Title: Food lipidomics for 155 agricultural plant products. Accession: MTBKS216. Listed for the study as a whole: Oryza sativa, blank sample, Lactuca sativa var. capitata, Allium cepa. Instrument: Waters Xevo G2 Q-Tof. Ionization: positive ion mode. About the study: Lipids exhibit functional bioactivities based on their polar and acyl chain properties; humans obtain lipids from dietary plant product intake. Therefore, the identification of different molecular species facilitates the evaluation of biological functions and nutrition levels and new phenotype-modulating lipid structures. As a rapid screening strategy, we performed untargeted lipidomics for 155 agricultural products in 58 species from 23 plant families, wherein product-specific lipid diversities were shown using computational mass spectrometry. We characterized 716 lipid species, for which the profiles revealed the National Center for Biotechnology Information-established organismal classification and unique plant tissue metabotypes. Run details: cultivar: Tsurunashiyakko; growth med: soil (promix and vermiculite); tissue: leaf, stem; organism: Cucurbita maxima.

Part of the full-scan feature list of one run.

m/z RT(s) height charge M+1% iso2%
876.851 623 4.7e2 - - -
129.103 623 4.5e2 - - -
681.628 623 3.5e2 - - -
967.892 623 1.0e3 - - -
693.730 623 4.2e2 - - -
190.958 623 1.0e3 - - -
241.205 623 4.4e2 - - -
871.603 623 4.2e2 - - -
939.884 623 3.3e2 - - -
199.166 623 2.9e2 - - -
893.526 623 5.6e2 - - -
940.893 623 5.0e2 - - -
931.816 623 3.3e2 - - -
894.883 623 3.3e2 - - -
207.157 623 3.1e2 - - -
198.160 623 2.9e2 - - -
693.452 624 4.7e2 1 55 -
279.160 624 4.2e2 - - -
929.881 624 8.8e2 - - -
666.714 624 7.7e2 1 69 -
690.520 624 4.2e2 - - -
898.845 624 4.0e2 - - -
850.825 624 3.4e2 1 82 -
535.424 624 3.4e2 - - -
692.728 624 1.2e3 - - -
968.910 624 1.1e3 - - -
877.870 624 7.0e2 - - -
898.867 624 6.6e2 1 68 -
976.718 624 5.9e2 - - -
171.148 624 4.4e2 - - -
861.857 624 3.4e2 - - -
876.864 625 7.7e2 - - -
953.880 625 6.6e2 - - -
1016.739 625 6.1e2 - - -
410.389 625 4.7e2 - - -
689.493 625 4.0e2 - - -
977.706 625 3.6e2 1 90 -
279.155 625 3.3e2 - - -
1205.064 625 3.1e2 - - -
967.905 625 9.2e2 1 84 -
536.438 625 7.2e2 1 31 -
710.485 625 4.0e2 - - -
139.125 625 3.2e2 - - -
170.132 625 9.3e2 - - -
871.573 625 8.6e2 - - -
681.618 625 4.3e2 - - -
338.344 625 4.0e2 - - -
969.927 625 3.9e2 - - -
693.440 625 5.1e2 - - -
649.701 625 4.9e2 - - -
877.862 625 4.8e2 - - -
198.162 625 4.3e2 - - -
391.287 626 9.7e2 - - -
876.840 626 8.3e2 - - -
149.933 626 7.5e2 - - -
976.902 626 6.2e2 - - -
167.034 626 3.4e2 - - -
169.133 626 3.2e2 - - -
450.351 626 3.2e2 - - -
953.894 626 1.1e3 - - -
149.020 626 8.3e2 - - -
850.837 626 4.8e2 - - -
895.540 626 3.1e2 - - -
188.958 626 1.2e3 - - -
922.892 626 4.0e2 - - -
207.159 626 3.3e2 - - -
129.099 627 4.0e2 - - -
877.879 627 3.7e2 - - -
952.888 627 1.1e3 - - -
975.703 627 5.8e2 - - -
713.501 627 5.0e2 - - -
666.704 627 6.2e2 - - -
1018.751 627 4.4e2 - - -
929.860 627 3.7e2 - - -
409.380 627 8.9e2 - - -
149.024 627 8.3e2 - - -
756.555 627 6.4e2 - - -
693.453 627 3.5e2 - - -
1017.764 627 3.4e2 - - -
241.199 628 3.8e2 - - -
888.846 628 5.5e2 - - -
872.586 628 5.0e2 - - -
710.475 628 3.9e2 1 52 -
952.917 628 3.7e2 - - -
1004.727 628 3.4e2 - - -
111.089 628 3.0e2 - - -
976.896 628 6.5e2 - - -
977.730 628 3.9e2 - - -
917.898 628 2.9e2 - - -
955.898 629 7.1e2 - - -
811.632 629 2.9e2 - - -
170.129 629 1.4e3 - - -
894.551 629 4.9e2 - - -
872.548 629 4.8e2 - - -
877.842 629 4.3e2 - - -
954.880 629 4.2e2 - - -
695.461 629 4.1e2 - - -
730.755 629 3.6e2 - - -
1001.745 629 3.0e2 - - -
690.504 629 8.4e2 - - -
